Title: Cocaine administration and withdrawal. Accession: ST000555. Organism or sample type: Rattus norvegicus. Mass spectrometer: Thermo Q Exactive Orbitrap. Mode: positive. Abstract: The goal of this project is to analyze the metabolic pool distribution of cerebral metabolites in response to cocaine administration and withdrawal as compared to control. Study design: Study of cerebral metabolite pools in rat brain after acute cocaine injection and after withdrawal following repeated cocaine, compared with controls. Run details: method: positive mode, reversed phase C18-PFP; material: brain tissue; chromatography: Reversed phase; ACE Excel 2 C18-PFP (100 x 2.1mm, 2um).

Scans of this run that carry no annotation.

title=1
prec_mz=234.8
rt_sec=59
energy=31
#mass/charge;int
118.1;100
217.3;26
179.2;15
203.8;8
162.1;6
189.1;6
191.1;5
72.1;5
163.1;5
190.2;4
207.1;4
216.3;4
161.4;3
235.0;3
205.2;3
135.2;2

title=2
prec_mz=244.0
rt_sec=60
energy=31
#mass/charge;int
112.2;100

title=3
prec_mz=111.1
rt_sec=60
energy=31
#mass/charge;int
84.2;100
94.1;62
82.2;44
83.3;38
69.2;21
68.3;12
103.2;6
80.8;6
96.2;4
56.3;3

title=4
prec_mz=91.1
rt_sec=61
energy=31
#mass/charge;int
73.1;100
72.3;11

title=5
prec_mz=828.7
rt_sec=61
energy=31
#mass/charge;int
766.6;100
486.8;89
325.0;69
764.8;53
241.4;46

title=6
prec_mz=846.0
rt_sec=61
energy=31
#mass/charge;int
828.9;100
486.5;63
648.7;63
827.4;50
491.8;40
683.3;33
809.8;30
325.0;27
810.8;23
698.6;19
358.9;10

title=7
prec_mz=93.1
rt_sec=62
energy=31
#mass/charge;int
75.2;100
57.1;8

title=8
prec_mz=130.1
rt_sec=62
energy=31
#mass/charge;int
84.1;100
112.0;12

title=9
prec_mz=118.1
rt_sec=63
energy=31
#mass/charge;int
72.2;100
100.0;5

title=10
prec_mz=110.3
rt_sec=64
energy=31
#mass/charge;int
93.0;100
83.1;14
82.1;10
67.3;6
68.2;4
95.1;3
100.9;2

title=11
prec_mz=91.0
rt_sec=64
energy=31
#mass/charge;int
73.2;100
72.3;55
62.1;13
61.0;11

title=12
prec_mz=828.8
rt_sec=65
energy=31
#mass/charge;int
648.7;100
486.8;73
324.9;42
810.5;24
811.4;19
797.3;14
649.3;10
504.7;8
324.2;8
605.4;7
288.6;5
809.3;3
448.3;3
775.4;2

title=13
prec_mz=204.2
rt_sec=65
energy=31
#mass/charge;int
85.1;100
145.1;90
185.2;60
100.1;56
125.1;32
126.1;24
186.1;21
60.1;15
144.4;13
158.0;4
143.1;3
101.1;3
167.2;2

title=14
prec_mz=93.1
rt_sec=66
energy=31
#mass/charge;int
75.0;100
57.1;11

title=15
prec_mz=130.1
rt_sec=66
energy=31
#mass/charge;int
84.1;100

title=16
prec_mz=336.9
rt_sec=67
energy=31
#mass/charge;int
169.2;100

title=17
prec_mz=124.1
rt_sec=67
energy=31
#mass/charge;int
124.0;100
80.2;11
107.0;4
106.1;4
81.1;2
79.1;2
69.3;1
95.2;1
97.1;1
91.0;1
82.9;1

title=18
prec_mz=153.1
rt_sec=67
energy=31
#mass/charge;int
136.0;100
107.1;31

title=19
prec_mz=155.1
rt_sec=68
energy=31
#mass/charge;int
137.1;100
138.1;100
109.2;31
108.2;29
107.2;9
136.2;7

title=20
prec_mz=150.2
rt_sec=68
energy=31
#mass/charge;int
133.0;100
104.1;30
134.1;2

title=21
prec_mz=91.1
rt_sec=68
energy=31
#mass/charge;int
73.1;100
63.2;73
72.2;31

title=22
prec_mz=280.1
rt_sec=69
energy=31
#mass/charge;int
262.2;100

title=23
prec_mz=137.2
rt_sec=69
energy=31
#mass/charge;int
119.1;100
137.1;54
65.1;17
73.1;9
90.2;8
78.2;4
108.1;3
91.1;3
85.0;3
94.1;3
81.1;2

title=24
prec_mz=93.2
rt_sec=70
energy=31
#mass/charge;int
75.1;100
57.1;11

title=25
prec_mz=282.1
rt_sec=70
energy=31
#mass/charge;int
150.1;100
263.1;71
264.1;12

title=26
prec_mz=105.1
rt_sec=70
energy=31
#mass/charge;int
73.1;100
89.1;66
87.1;9
86.2;5
62.1;4
60.2;2
76.2;2

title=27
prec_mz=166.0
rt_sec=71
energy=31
#mass/charge;int
149.0;100
131.1;2

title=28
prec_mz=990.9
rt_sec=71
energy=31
#mass/charge;int
486.6;100
926.0;69
648.8;47
810.8;46
664.4;45
648.1;14
971.9;13
626.8;12

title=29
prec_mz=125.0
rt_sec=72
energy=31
#mass/charge;int
107.1;100
97.1;38
81.2;24
83.2;14
69.1;14
106.2;14
68.1;14
108.1;13
125.2;12
82.2;9
79.1;8
96.2;8
57.2;7
80.2;3
95.5;3
67.1;3
109.2;2

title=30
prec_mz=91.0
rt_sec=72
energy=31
#mass/charge;int
72.1;100
61.3;11
